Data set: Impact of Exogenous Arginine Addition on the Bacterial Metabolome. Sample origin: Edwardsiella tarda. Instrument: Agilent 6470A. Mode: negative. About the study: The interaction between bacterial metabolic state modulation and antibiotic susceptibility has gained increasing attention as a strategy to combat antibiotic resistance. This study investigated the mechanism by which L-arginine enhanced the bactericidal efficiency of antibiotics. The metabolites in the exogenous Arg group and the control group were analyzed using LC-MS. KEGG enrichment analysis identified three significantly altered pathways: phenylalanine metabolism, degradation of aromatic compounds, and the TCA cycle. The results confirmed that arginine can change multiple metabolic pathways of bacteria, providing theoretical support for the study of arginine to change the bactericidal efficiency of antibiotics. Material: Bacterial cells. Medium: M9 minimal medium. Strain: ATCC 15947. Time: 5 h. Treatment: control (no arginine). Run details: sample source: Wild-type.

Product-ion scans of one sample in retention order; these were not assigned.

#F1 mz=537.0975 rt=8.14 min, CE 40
m/z 78.9580;17|93.9728;4|96.9588;40|112.9845;14|152.9948;37|167.9728;5|227.2017;51|265.1478;100|333.1360;46|346.7385;4.

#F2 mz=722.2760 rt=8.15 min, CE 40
m/z 78.9579;73|89.0086;14|90.9544;14|112.9847;21|152.9947;100|192.9877;28|196.0367;22|208.0379;15|227.2006;35|248.9893;13|272.0306;30|456.3063;16|518.2545;28|634.2147;14.

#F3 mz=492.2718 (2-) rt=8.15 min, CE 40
m/z 78.9577;5|121.4349;2|140.0105;2|152.9949;4|196.0386;2|214.0475;2|218.6962;13|227.2011;100|228.2049;4|267.2331;7|424.2468;49|492.2775;5|650.1953;2|827.4467;2.

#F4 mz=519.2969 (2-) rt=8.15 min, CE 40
m/z 78.9578;82|96.9683;12|134.0462;13|152.9949;100|153.9982;11|192.9871;26|218.8269;51|225.1853;16|227.2013;16|267.2332;46|272.0312;9|459.2323;13|501.2453;25|519.2953;20.

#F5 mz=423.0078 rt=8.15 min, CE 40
m/z 78.9578;30|140.0107;4|152.9947;44|196.0368;6|214.0478;4|218.7957;5|218.8382;5|224.8271;3|225.1854;53|226.1891;13|227.2011;100|253.2168;5|254.2202;10|255.2323;26.

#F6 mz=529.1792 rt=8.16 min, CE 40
m/z 78.9578;4|110.9845;3|112.9844;5|115.0302;2|167.0102;4|185.0202;4|217.7592;16|217.7865;15|225.1854;100|265.1479;3|276.9901;3|324.9881;2|393.2041;45|461.1906;24.

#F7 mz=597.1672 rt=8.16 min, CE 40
m/z 78.9578;4|112.9845;14|116.9677;3|152.9949;8|167.0096;4|218.0090;17|218.0358;21|225.1597;5|225.1853;100|240.2838;3|355.7740;4|393.2051;40|461.1912;28.

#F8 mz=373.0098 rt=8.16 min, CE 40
m/z 78.0784;13|142.1493;11|146.9601;19|174.9549;46|218.9948;100|228.9891;28|248.9947;21|266.9862;13|292.9828;15|304.9164;23.

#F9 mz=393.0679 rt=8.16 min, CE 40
m/z 78.9577;3|110.9840;2|185.0210;3|225.1180;1|225.1859;100|225.2389;1|226.1884;2.

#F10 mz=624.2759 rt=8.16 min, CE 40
m/z 71.1017;16|71.9935;18|78.9579;65|152.9944;100|192.9878;39|217.7477;19|224.8463;26|227.2009;64|290.0396;17|367.2442;17|518.2513;41|526.7732;19.

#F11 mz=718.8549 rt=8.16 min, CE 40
m/z 78.9581;16|146.9601;36|152.9943;12|174.9550;96|218.8624;100|242.9440;25|253.2184;19|270.0843;10|309.0439;14|310.9319;23|378.9212;28.

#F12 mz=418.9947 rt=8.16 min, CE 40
m/z 100.9324;13|115.9194;36|121.9799;8|130.9430;26|141.0929;8|218.0388;100|265.1496;8|338.9836;9|378.9907;10|398.9917;15|404.4059;9|418.9940;18.

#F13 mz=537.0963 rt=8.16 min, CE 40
m/z 78.9577;20|84.9402;6|96.9589;44|112.9842;12|152.9947;46|227.2006;41|265.1481;100|333.1350;50|352.9849;6.

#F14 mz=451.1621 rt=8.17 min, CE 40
m/z 78.9580;16|110.9746;16|110.9836;10|167.0095;8|221.2570;25|225.1853;100|226.1896;11|254.2210;18|278.9890;8|283.2281;18|283.2652;34|390.9870;11|393.2061;20|451.1664;24.

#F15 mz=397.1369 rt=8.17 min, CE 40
m/z 73.9492;7|90.9323;23|123.8380;6|146.9222;26|163.0212;6|167.0873;28|167.7917;6|176.1019;6|191.8364;6|192.9281;19|220.8679;35|240.9891;8|336.9901;6|397.1382;100.

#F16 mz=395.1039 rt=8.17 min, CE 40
m/z 78.9577;10|96.9588;12|102.9478;5|110.9840;7|146.9379;5|167.0096;3|187.0256;3|190.9281;5|219.0789;4|225.1855;77|226.1888;64|227.1913;100|265.1483;16|395.1061;6.

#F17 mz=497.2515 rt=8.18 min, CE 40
m/z 59.0126;68|78.9578;34|152.9946;81|153.9984;6|218.1586;8|218.1841;43|227.2015;7|228.2043;13|264.2072;5|269.2118;67|497.2536;100.

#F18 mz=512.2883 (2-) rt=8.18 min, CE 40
m/z 78.9578;19|152.9944;41|218.3618;23|218.3889;9|227.2005;4|228.2058;5|253.2167;4|267.2326;100|268.2364;10|512.2884;56|603.3510;4|644.5670;4|690.4089;4|757.3510;9.

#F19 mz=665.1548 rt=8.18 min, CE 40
m/z 78.9579;13|112.9842;34|220.9463;17|220.9679;9|225.1854;100|249.9518;5|249.9895;6|312.2407;6|393.2040;30|461.1914;38.

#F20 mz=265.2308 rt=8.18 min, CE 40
m/z 79.9560;1|95.9333;2|96.9590;100|218.8840;2.

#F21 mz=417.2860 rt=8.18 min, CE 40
m/z 83.1103;25|105.0660;29|218.8614;100|218.9011;47|241.1429;32|245.1978;33|288.9870;31|332.9969;44|396.9920;33.

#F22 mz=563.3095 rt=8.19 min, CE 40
m/z 78.9577;59|112.9843;15|116.9271;21|152.9946;100|218.1272;31|218.1545;29|227.2010;79|228.2036;9|264.9866;6|290.9474;14|335.1028;7|342.3651;6|377.7518;6|563.3093;84.

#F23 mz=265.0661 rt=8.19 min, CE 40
m/z 79.9560;2|95.9332;3|96.9590;100.

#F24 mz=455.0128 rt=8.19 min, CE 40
m/z 78.9579;100|96.9689;28|112.9846;51|135.9738;27|140.0110;38|158.2057;28|225.1841;43|226.1893;74|227.2004;62|290.9867;47|301.9883;34|320.0925;30|323.2215;29|404.4526;36.

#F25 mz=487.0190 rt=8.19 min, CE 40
m/z 72.6049;31|93.1650;33|213.8111;33|218.2962;67|218.3369;100|221.6069;29|224.8448;60.

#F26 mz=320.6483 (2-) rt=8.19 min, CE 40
m/z 56.9148;10|78.9580;16|94.4417;10|116.9272;43|138.6026;11|140.5681;11|152.9950;33|216.9890;11|218.2983;100|254.9853;17|267.2324;17|300.9888;16|356.9989;10|488.0168;12.

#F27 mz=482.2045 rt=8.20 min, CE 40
m/z 78.9577;12|140.0110;3|152.9945;18|218.7680;3|218.7961;5|218.8190;7|218.8408;4|227.2011;100|228.2040;13|285.1595;3|381.2040;3|424.2473;25|425.2495;5|482.2005;27.

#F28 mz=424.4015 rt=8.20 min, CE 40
m/z 78.9578;4|140.0106;1|196.0372;1|214.0479;2|227.1488;1|227.2016;100|227.2688;1|228.2045;5.

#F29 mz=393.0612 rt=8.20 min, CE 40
m/z 78.9578;2|110.9841;2|185.0213;2|225.1858;100|225.2400;1|226.1879;2.

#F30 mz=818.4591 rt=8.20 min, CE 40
m/z 78.9577;10|130.0866;5|158.9774;5|219.0929;9|219.1139;25|219.1365;12|225.1858;56|227.2011;100|284.9660;5|393.2053;22|424.2458;53|562.2403;5|604.3759;6|654.9121;5.
